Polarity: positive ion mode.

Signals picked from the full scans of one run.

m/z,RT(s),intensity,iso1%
1074.977,432,5.7e4,77
880.183,432,5.6e4,-
1457.086,432,5.4e4,195
1096.730,432,4.1e4,192
1098.977,434,2.3e5,46
1135.260,434,2.0e5,-
1081.983,434,9.2e4,117
886.595,434,9.0e4,-
885.373,434,8.5e4,-
1467.641,434,5.7e4,-
1089.233,435,1.5e5,91
1082.733,435,7.9e4,-
1081.732,435,7.2e4,-
164.037,435,6.2e4,-
1488.971,435,6.2e4,-
1483.978,435,6.0e4,-
164.074,435,5.9e4,-
1483.649,435,5.3e4,-
1488.638,435,5.2e4,-
1113.981,435,5.1e4,-
164.000,435,4.7e4,-
1472.636,435,3.6e4,-
1112.734,435,3.3e4,154
123.055,436,3.0e5,-
123.083,436,2.8e5,-
123.027,436,2.1e5,-
1228.051,436,2.0e5,147
1334.350,436,2.0e5,99
123.111,436,2.0e5,-
886.194,436,1.6e5,-
886.395,436,1.3e5,-
1334.100,436,1.2e5,206
123.139,436,1.1e5,-
1116.975,436,1.1e5,-
885.994,436,1.1e5,-
1227.800,436,9.0e4,-
1242.557,436,7.0e4,75
1120.969,436,5.8e4,-
123.000,436,5.8e4,-
885.793,436,5.8e4,-
1489.305,436,4.9e4,-
1116.726,436,4.8e4,152
1134.498,436,3.6e4,-
893.784,436,3.3e4,-
1104.228,436,3.3e4,-
1482.613,436,3.1e4,-
523.254,437,1.6e5,22
1003.414,437,1.4e5,39
982.485,437,1.2e5,51
293.211,437,7.3e4,-
1348.606,437,6.4e4,61
541.264,437,5.4e4,-
1121.219,437,5.0e4,-
1333.848,437,5.0e4,-
1242.307,437,4.5e4,138
123.166,437,4.4e4,-
1348.357,437,3.9e4,196
893.984,437,3.7e4,-
502.206,437,3.0e4,-
1112.982,437,2.9e4,-
1270.607,437,2.6e4,-
987.440,439,1.9e5,43
586.249,439,5.5e4,33
1114.481,439,2.6e4,109
1193.045,440,2.0e5,12
1192.294,440,1.7e5,185
1192.043,440,8.1e4,-
1093.526,440,7.8e4,-
1174.021,440,3.8e4,-
1094.026,440,3.7e4,-
1235.292,440,3.2e4,-
572.358,440,2.7e4,-
931.428,441,2.3e5,-
931.228,441,1.9e5,36
129.366,441,1.8e5,-
129.338,441,1.8e5,-
931.829,441,1.8e5,-
129.394,441,1.5e5,-
129.310,441,1.4e5,-
932.030,441,1.1e5,-
129.421,441,9.7e4,-
931.028,441,7.5e4,-
129.282,441,4.7e4,-
129.449,441,4.6e4,-
939.218,441,2.8e4,-
931.629,442,2.2e5,-
1173.520,442,6.7e4,-
216.196,442,5.9e4,-
1169.777,442,5.9e4,91
1173.269,442,4.3e4,131
1093.060,442,3.8e4,-
1177.512,442,3.7e4,-
1177.262,442,2.7e4,123
1169.528,443,4.3e4,131
932.430,445,3.2e4,-
663.210,446,6.6e4,40
625.254,446,4.5e4,35
821.324,446,2.9e4,46
859.280,447,2.9e4,-
1477.956,447,2.9e4,-
239.212,450,4.4e4,-
139.018,451,1.8e5,-
110.020,452,5.4e4,-
586.249,452,3.7e4,23
637.218,452,3.2e4,29
693.184,452,3.0e4,46
102.034,453,1.9e5,-
713.314,453,7.3e4,34
244.206,454,2.6e4,-
153.018,456,1.7e5,-
697.340,457,4.3e4,-
641.186,458,3.8e4,30
515.282,458,2.6e4,-
255.065,460,1.0e5,12
356.071,460,1.0e5,15
409.048,460,9.8e4,19
393.076,460,7.1e4,16
206.047,460,5.7e4,22
271.770,460,5.5e4,-
274.390,460,5.4e4,-
119.049,460,3.6e4,-
863.152,460,2.7e4,49
197.042,460,2.5e4,-
598.056,461,2.2e5,26
368.021,461,1.7e5,14
147.044,461,1.1e5,-
398.055,461,6.2e4,13
125.986,461,5.5e4,-
352.049,461,4.7e4,15
357.028,461,4.0e4,17
122.081,461,3.3e4,-
273.083,462,1.7e5,15
273.070,462,1.6e5,22
273.064,462,4.7e4,-
361.050,462,3.5e4,-
273.098,462,3.4e4,-
901.550,462,3.2e4,41
167.013,463,1.6e5,4
384.066,463,5.4e4,17
413.019,463,2.7e4,-
353.327,467,4.5e4,-
303.086,469,7.9e4,11
118.086,471,1.1e5,-
951.365,471,4.8e4,54
143.040,472,2.6e5,2
122.096,472,1.4e5,-
327.114,472,2.9e4,10
289.158,473,7.0e4,9
282.146,473,4.3e4,9
244.191,474,2.7e5,11
198.185,474,2.7e5,-
226.180,474,2.2e5,9
266.173,474,6.2e4,10
180.175,474,4.6e4,9
102.034,475,2.0e5,-
122.096,475,1.5e5,-
417.108,475,3.5e4,20
139.018,476,1.8e5,-
169.977,476,1.1e5,-
195.102,476,9.9e4,7
118.065,476,3.9e4,-
143.040,479,2.5e5,-
154.990,480,1.5e5,3
102.034,481,2.1e5,-
139.018,481,1.7e5,-
214.180,482,1.7e5,9
199.029,482,5.5e4,-
236.162,482,5.1e4,10
252.136,483,4.8e4,-
113.964,485,5.0e4,-
143.040,486,2.5e5,-
154.990,486,1.4e5,-
232.191,486,7.2e4,8
102.034,487,1.9e5,-
143.040,489,2.5e5,-
102.034,489,2.1e5,-
102.013,490,3.3e4,-
154.990,492,1.4e5,-
158.003,493,1.1e5,-
118.086,493,1.1e5,3
139.018,494,1.7e5,-
122.096,494,1.5e5,-
113.964,494,4.9e4,-
392.287,495,2.9e4,-
171.149,496,1.0e5,-
118.086,498,1.1e5,-
158.003,505,1.1e5,-
130.008,505,3.7e4,-
647.236,506,1.8e5,35
462.191,506,8.8e4,23
656.296,506,3.2e4,33
143.040,507,2.6e5,-
242.284,508,2.4e5,16
118.086,509,1.1e5,-
167.013,510,1.4e5,-
408.395,510,3.8e4,19
139.018,512,1.8e5,-
122.096,512,1.6e5,-
102.034,513,2.0e5,-
237.185,513,2.6e4,11
